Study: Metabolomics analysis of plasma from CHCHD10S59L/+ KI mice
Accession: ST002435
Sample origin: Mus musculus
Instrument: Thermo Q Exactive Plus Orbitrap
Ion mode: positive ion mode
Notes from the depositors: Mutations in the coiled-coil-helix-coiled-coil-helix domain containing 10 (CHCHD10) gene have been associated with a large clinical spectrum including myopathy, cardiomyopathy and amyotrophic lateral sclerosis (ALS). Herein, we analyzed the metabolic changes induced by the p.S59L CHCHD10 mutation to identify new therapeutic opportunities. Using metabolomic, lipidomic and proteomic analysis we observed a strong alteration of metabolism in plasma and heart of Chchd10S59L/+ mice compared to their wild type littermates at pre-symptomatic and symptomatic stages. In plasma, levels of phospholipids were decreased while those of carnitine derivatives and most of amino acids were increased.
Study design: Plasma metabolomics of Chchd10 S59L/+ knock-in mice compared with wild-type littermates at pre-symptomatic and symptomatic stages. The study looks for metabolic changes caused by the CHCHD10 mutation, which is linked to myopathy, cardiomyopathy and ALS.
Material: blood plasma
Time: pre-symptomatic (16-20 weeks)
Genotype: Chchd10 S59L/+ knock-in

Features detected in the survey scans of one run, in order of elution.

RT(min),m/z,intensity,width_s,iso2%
7.56,782.572,4.4e5,2,-
7.56,86.097,4.4e5,2,-
7.56,583.354,3.6e5,3,-
7.57,826.529,6.3e5,5,-
7.57,86.061,6.1e5,3,-
7.57,104.108,1.1e6,2,-
7.57,112.896,1.0e6,2,-
7.57,170.118,6.4e5,3,-
7.57,325.250,5.0e5,2,-
7.58,852.544,3.4e5,14,-
7.59,86.097,6.1e5,2,-
7.59,650.478,4.1e5,3,-
7.60,567.239,1.2e6,6,7
7.61,386.779,5.1e5,6,-
7.63,154.098,1.1e6,5,-
7.63,404.298,4.9e5,6,-
7.63,496.318,5.8e5,3,8
7.64,812.546,2.0e6,10,-
7.64,802.525,5.1e5,9,-
7.64,534.274,5.1e5,3,-
7.64,856.575,6.5e5,5,-
7.64,363.205,3.3e5,1,-
7.65,518.300,4.1e5,3,-
7.66,86.097,1.3e6,7,-
7.66,131.082,1.9e6,8,-
7.67,720.484,6.9e5,4,10
7.67,380.257,4.6e5,4,-
7.68,104.108,1.2e6,3,-
7.68,746.499,4.7e5,4,12
7.70,503.397,3.7e5,4,-
7.72,714.473,7.8e5,3,-
7.74,622.446,8.3e5,3,10
7.74,692.452,7.3e5,5,-
7.74,834.589,3.9e5,3,11
7.77,462.334,6.9e5,4,6
7.77,500.290,5.1e5,4,7
7.78,484.316,9.6e5,4,5
7.78,134.118,3.3e5,5,-
7.79,708.484,1.6e6,3,11
7.81,728.488,7.0e5,3,21
7.81,704.488,7.0e5,3,-
7.81,374.209,4.4e5,3,-
7.81,112.076,6.0e5,38,-
7.81,567.239,3.7e5,6,-
7.81,702.473,3.2e5,7,-
7.84,282.120,1.3e6,5,-
7.84,718.468,1.1e6,4,11
7.84,374.281,6.0e5,4,-
7.86,240.102,4.4e5,4,-
7.86,704.452,4.6e5,9,-
7.87,686.442,1.4e6,4,-
7.89,74.097,1.1e6,36,-
7.89,806.557,9.5e5,4,17
7.91,758.573,3.6e5,1,-
7.91,74.061,3.4e5,26,-
7.91,278.187,3.3e5,4,-
7.93,706.468,4.2e5,4,-
7.93,688.457,5.8e5,8,-
7.94,690.473,1.4e6,3,-
7.95,716.429,7.0e5,4,10
7.96,718.407,3.3e5,3,13
7.96,702.435,3.2e5,5,-
7.97,700.457,1.8e6,4,-
7.97,846.553,5.0e5,5,16
7.99,676.457,2.5e6,4,-
7.99,674.442,7.8e5,4,-
8.00,88.076,1.8e6,47,-
8.00,194.139,9.7e5,3,-
8.00,86.061,1.1e6,25,-
8.00,120.102,4.6e5,6,-
8.01,128.071,1.8e6,169,-
8.02,112.076,5.8e5,14,-
8.02,60.082,1.5e6,1,-
8.03,112.896,5.6e5,5,-
8.04,104.135,1.5e6,4,-
8.04,61.041,6.5e5,5,-
8.05,83.061,2.1e6,32,-
8.05,664.421,6.5e5,7,-
8.05,86.061,1.0e6,19,-
8.06,313.213,5.8e5,4,-
8.06,59.074,5.4e5,5,-
8.07,58.066,2.4e6,2,-
8.08,243.184,7.0e5,4,-
8.08,716.452,4.4e5,9,-
8.08,61.041,5.9e5,4,-
8.08,207.207,4.4e5,3,-
8.08,124.087,3.5e5,127,-
8.08,106.114,1.1e6,6,-
8.09,88.076,1.6e6,3,-
8.09,104.191,6.5e5,4,-
8.10,104.078,1.0e6,1,-
8.10,104.127,5.9e5,5,-
8.10,104.130,5.7e5,2,-
8.10,686.441,5.5e5,5,-
8.10,104.085,5.2e5,1,-
8.10,104.080,2.1e6,2,-
8.11,694.468,1.8e6,4,-
8.12,695.471,6.1e5,3,-
8.12,106.087,1.9e6,137,-
8.12,88.076,1.8e6,2,-
8.12,143.118,4.5e5,5,-
8.13,83.061,2.1e6,48,-
8.13,114.092,5.7e5,48,-
8.13,104.120,1.3e6,3,-
8.13,674.442,1.1e6,7,-
8.13,718.467,3.6e5,3,-
8.14,688.398,1.3e6,4,14
8.14,663.445,1.0e6,4,-
8.15,61.041,5.0e5,3,-
8.15,126.092,4.3e5,5,-
8.16,664.456,2.0e6,4,-
8.16,672.424,1.3e6,4,-
8.16,307.203,3.9e5,4,-
8.17,104.080,4.7e5,2,-
8.18,94.066,6.6e5,2,-
8.20,280.140,1.0e6,16,-
8.20,692.452,6.1e5,5,-
8.21,262.129,1.1e6,15,-
8.21,186.088,8.9e5,4,19
8.21,678.473,5.7e5,4,10
8.21,94.066,7.3e5,4,-
8.21,287.197,3.7e5,3,-
8.22,104.071,1.8e6,5,-
8.22,58.066,3.5e5,5,-
8.24,594.415,6.4e5,4,-
8.24,224.113,4.9e5,8,-
8.24,746.463,4.9e5,7,14
8.24,676.457,5.7e5,5,-
8.24,680.452,4.9e5,4,10
8.25,688.457,2.0e6,5,9
8.25,100.076,5.2e5,100,-
8.26,448.318,4.4e5,4,-
8.28,470.300,4.1e5,4,-
8.28,636.390,1.8e6,6,-
8.29,706.468,1.0e6,4,13
8.29,660.426,8.1e5,4,-
8.29,650.405,5.2e5,4,-
8.30,114.092,5.0e5,3,-
8.32,688.420,9.7e5,4,-
8.33,704.392,4.8e5,3,-
8.33,690.437,9.8e5,9,-
8.33,835.669,3.9e5,4,13
8.33,689.424,3.4e5,4,-
8.33,686.442,3.4e5,4,-
8.33,833.654,3.4e5,4,-
8.34,662.429,1.3e6,4,-
8.34,685.415,3.9e5,4,-
8.34,646.410,1.6e6,7,-
8.34,184.074,7.2e5,7,-
8.35,684.412,8.3e5,4,-
8.35,647.414,6.6e5,6,-
8.35,800.676,3.8e5,6,-
8.35,678.473,3.7e5,4,17
8.36,674.382,5.3e5,4,-
8.36,187.108,3.3e5,4,-
8.36,74.097,2.4e6,11,-
8.37,658.408,5.5e5,5,-
8.37,704.452,7.3e5,5,-
8.37,799.672,7.2e5,6,-
8.38,809.657,6.0e5,4,-
8.38,650.442,5.7e5,6,-
8.39,114.092,6.0e5,10,-
8.40,674.442,7.9e5,4,-
8.40,61.041,5.0e5,5,-
8.41,785.657,1.4e6,5,22
8.41,158.093,4.9e5,4,-
8.41,131.118,4.1e5,5,-
8.44,86.061,6.3e5,12,-
8.44,674.405,4.0e5,6,-
8.46,652.421,1.1e6,4,9
8.47,719.435,4.2e5,6,-
8.47,566.383,1.5e6,4,6
8.47,783.641,4.7e5,4,-
8.48,662.405,1.2e6,4,-
8.48,682.408,9.7e5,3,-
8.48,61.041,5.5e5,8,-
8.49,698.382,1.0e6,3,10
8.49,718.432,9.3e5,6,-
8.49,162.138,4.8e5,4,-
8.50,164.030,8.4e5,7,-
8.50,58.066,4.0e5,3,-
8.50,180.004,8.3e5,8,-
8.50,161.131,4.7e5,5,-
8.50,101.060,4.2e5,5,-
8.50,195.978,3.3e5,7,-
8.52,632.394,2.1e6,3,9
8.52,648.426,1.7e6,5,-
8.52,572.336,5.3e5,4,-
8.52,670.350,4.6e5,3,-
8.52,84.045,3.8e5,5,-
8.52,70.066,4.3e5,24,-
8.52,238.111,3.9e5,5,-
8.52,654.377,3.8e5,3,-
8.52,580.399,3.6e5,3,-
8.53,151.116,5.2e5,43,-
8.53,160.155,4.7e5,2,-
8.54,704.416,7.6e5,8,-
8.54,757.625,6.8e5,4,-
8.54,120.102,4.0e5,68,-
8.55,661.374,8.3e5,4,14
8.55,624.422,1.3e6,4,-
8.56,112.076,5.9e5,29,-
8.57,732.448,8.5e5,5,-
8.57,648.389,7.7e5,4,12
8.57,705.593,5.2e5,3,13
8.57,808.573,4.3e5,11,-
8.58,86.061,6.1e5,3,-
8.59,144.102,5.6e5,5,-
8.59,676.421,2.4e6,5,-
8.60,639.413,1.1e6,3,-
8.61,638.405,4.0e5,4,-
8.61,622.410,1.4e6,4,-
8.61,72.082,1.2e6,20,-
8.61,661.396,6.9e5,3,-
8.61,640.417,4.9e5,3,-
8.62,61.041,4.9e5,4,-
8.65,611.416,1.5e6,4,-
8.65,634.410,1.2e6,5,-
8.65,61.041,5.0e5,6,-
8.65,627.390,3.4e5,4,12
8.66,731.609,1.2e6,4,11
8.66,718.432,4.2e5,8,-
8.68,729.593,1.3e6,4,-
8.69,624.389,6.6e5,4,8
8.69,84.082,1.6e6,4,-
8.70,86.061,5.9e5,5,-
8.70,548.336,3.5e5,4,-
8.70,526.195,3.4e5,5,-
8.71,112.896,3.7e5,2,-
8.72,202.119,9.9e5,9,-
8.72,70.066,4.4e5,11,-
8.72,525.192,1.2e6,6,-
8.73,678.437,1.3e6,5,-
8.73,650.441,1.2e6,5,-
8.73,173.129,5.4e5,4,-
8.73,259.166,4.3e5,5,-
8.73,620.394,2.3e6,5,-
8.74,114.092,5.0e5,19,-
8.75,112.076,5.5e5,8,-
8.75,524.336,5.3e5,4,-
8.76,552.367,9.8e5,4,8
8.76,127.051,7.8e5,5,-
8.76,636.426,3.4e5,5,-
8.78,98.985,3.6e5,4,-
8.79,184.074,1.4e6,7,-
8.79,125.000,3.3e5,6,-
8.80,741.534,2.1e6,4,16
8.80,725.559,1.8e6,5,9
8.80,648.425,4.8e5,9,-
8.80,660.388,3.8e5,3,-
8.80,676.362,5.3e5,3,-
8.81,610.374,3.7e5,4,-
8.83,739.518,8.1e5,3,-
8.83,304.176,4.1e5,3,-
8.83,666.473,1.2e6,3,10
8.83,723.544,9.3e5,3,-
8.83,494.326,6.8e5,7,-
8.83,661.369,5.2e5,5,-
8.84,118.062,1.5e6,3,-
8.85,644.392,1.7e6,5,-
8.85,660.366,1.4e6,5,-
8.86,711.544,4.6e5,3,12
8.86,727.518,4.1e5,4,-
8.86,215.114,3.9e5,3,-
8.86,636.425,3.8e5,4,-
8.86,628.360,5.2e5,5,-
8.86,831.590,4.2e5,3,-
8.87,664.421,4.6e5,10,-
8.87,321.063,4.2e5,3,-
8.87,91.059,1.3e6,4,-
8.87,644.335,4.5e5,5,-
8.87,678.436,3.9e5,11,-
8.88,636.389,1.5e6,5,-
8.88,650.441,5.5e5,5,-
8.89,624.389,3.8e5,4,-
8.91,160.035,8.1e5,3,-
8.91,688.361,4.1e5,2,-
8.92,117.068,1.3e6,5,-
8.92,675.546,1.2e6,4,8
8.92,204.099,4.7e5,5,-
8.92,68.050,4.5e5,4,-
8.92,658.410,3.9e5,6,-
8.92,309.037,3.7e5,2,-
8.92,399.111,3.6e5,3,-
8.92,102.092,4.0e5,2,-
8.92,622.374,3.4e5,3,-
8.93,160.134,3.4e5,14,-
8.94,680.416,4.3e5,5,-
8.94,706.432,4.2e5,21,-
8.94,118.078,3.9e5,5,-
8.94,114.092,5.0e5,29,-
8.95,116.039,6.4e5,2,-
8.95,452.313,3.9e5,3,-
8.95,492.309,3.6e5,3,-
8.95,116.104,6.9e5,3,-
8.95,151.116,3.9e5,6,-
8.96,524.336,6.2e5,3,-
8.96,176.067,5.4e5,3,-
8.97,302.208,6.8e5,3,-
8.97,72.082,6.3e5,7,-
8.98,186.113,8.7e5,4,-
8.98,60.045,1.5e6,5,-
8.99,83.061,2.0e6,32,-
8.99,88.040,1.2e6,4,-
8.99,607.391,7.5e5,4,-
8.99,203.140,1.1e6,4,-
8.99,61.041,5.8e5,15,-
8.99,280.140,3.8e5,16,-
8.99,262.129,3.8e5,12,-
9.01,666.400,3.8e5,4,-
9.01,692.416,6.5e5,5,-
9.01,606.415,3.4e5,5,-
9.02,261.145,2.1e6,3,-
9.02,235.093,1.3e6,8,-
9.02,282.119,3.4e5,22,-
9.02,173.093,7.0e5,4,-
9.02,618.379,5.4e5,5,-
9.04,155.082,3.4e5,4,-
9.04,638.441,2.4e6,4,-
9.04,344.219,1.3e6,3,-
9.04,803.558,8.7e5,4,13
9.04,263.103,4.7e5,6,-
9.04,648.389,3.6e5,4,-
9.05,61.041,4.9e5,1,-
9.05,624.389,2.3e6,3,10
9.05,276.181,4.0e5,3,-
9.07,413.139,3.6e5,4,-
9.08,157.098,1.1e6,4,-
9.08,216.073,6.7e5,3,-
9.08,112.076,6.0e5,14,-
9.08,61.041,5.2e5,3,-
9.09,606.379,4.4e5,6,-
9.09,120.066,4.5e5,8,-
9.11,86.061,1.5e6,7,-
9.11,622.410,7.2e5,4,7
9.11,61.041,5.6e5,9,-
9.12,609.471,6.9e5,3,-
9.12,622.373,6.8e5,4,-
9.12,112.076,6.1e5,8,-
9.12,331.224,5.4e5,5,-
9.13,608.467,2.0e6,3,-
9.15,74.097,1.1e6,28,-
9.15,190.083,1.1e6,3,-
9.15,114.056,4.3e5,12,-
9.16,552.404,5.0e5,4,-
9.16,580.398,4.4e5,5,-
9.16,453.345,3.3e5,3,-
9.17,178.072,1.4e6,4,-
9.17,276.120,4.0e5,3,-
9.19,295.130,2.5e6,3,-
9.20,290.161,1.3e6,4,-
9.20,511.176,6.8e5,11,-
9.20,594.451,4.7e5,3,-
9.21,247.141,5.1e5,3,-
9.21,680.416,3.3e5,5,-
9.21,72.082,2.1e6,5,-
9.22,84.082,4.1e5,5,-
9.22,88.076,2.0e6,91,-
9.23,550.388,8.4e5,4,-
9.23,606.451,7.2e5,3,-
9.23,582.369,3.8e5,5,-
9.24,187.108,3.9e5,3,-
9.24,112.076,5.6e5,7,-
9.24,694.432,5.2e5,6,13
9.24,636.389,4.7e5,7,-
9.25,508.378,5.2e5,3,-
9.25,98.097,4.3e5,4,-
9.26,538.388,8.8e5,4,-
9.27,61.041,6.3e5,4,-
9.28,132.139,6.1e5,5,-
9.29,580.435,2.1e6,4,9
9.29,175.072,1.9e6,3,-
9.30,130.050,1.5e6,4,-
9.30,84.045,8.7e5,4,-
9.30,102.056,6.9e5,4,-
9.31,344.230,1.2e6,3,7
9.31,311.125,7.1e5,3,-
9.31,624.426,3.9e5,4,-
9.32,434.303,1.2e6,3,5
9.32,98.985,4.0e5,2,-
9.33,168.066,2.4e6,6,-
9.33,166.087,1.7e6,6,-
9.34,566.384,4.8e5,5,-
9.36,98.985,7.4e5,5,-
9.36,506.362,5.2e5,4,-
9.36,125.000,5.1e5,4,-
9.37,112.076,5.6e5,5,-
9.37,562.329,1.8e6,3,11
9.37,76.040,1.1e6,4,-
9.37,632.394,5.9e5,4,11
9.37,566.419,4.3e5,3,-
9.38,608.394,1.3e6,3,-
9.38,578.420,1.2e6,3,8
9.38,666.400,1.1e6,5,-
9.39,203.103,4.1e5,7,-
9.39,652.384,9.8e5,4,10
9.39,618.379,8.1e5,4,-
9.39,151.116,4.2e5,31,-
9.39,609.398,3.8e5,3,-
9.40,638.276,1.2e6,5,-
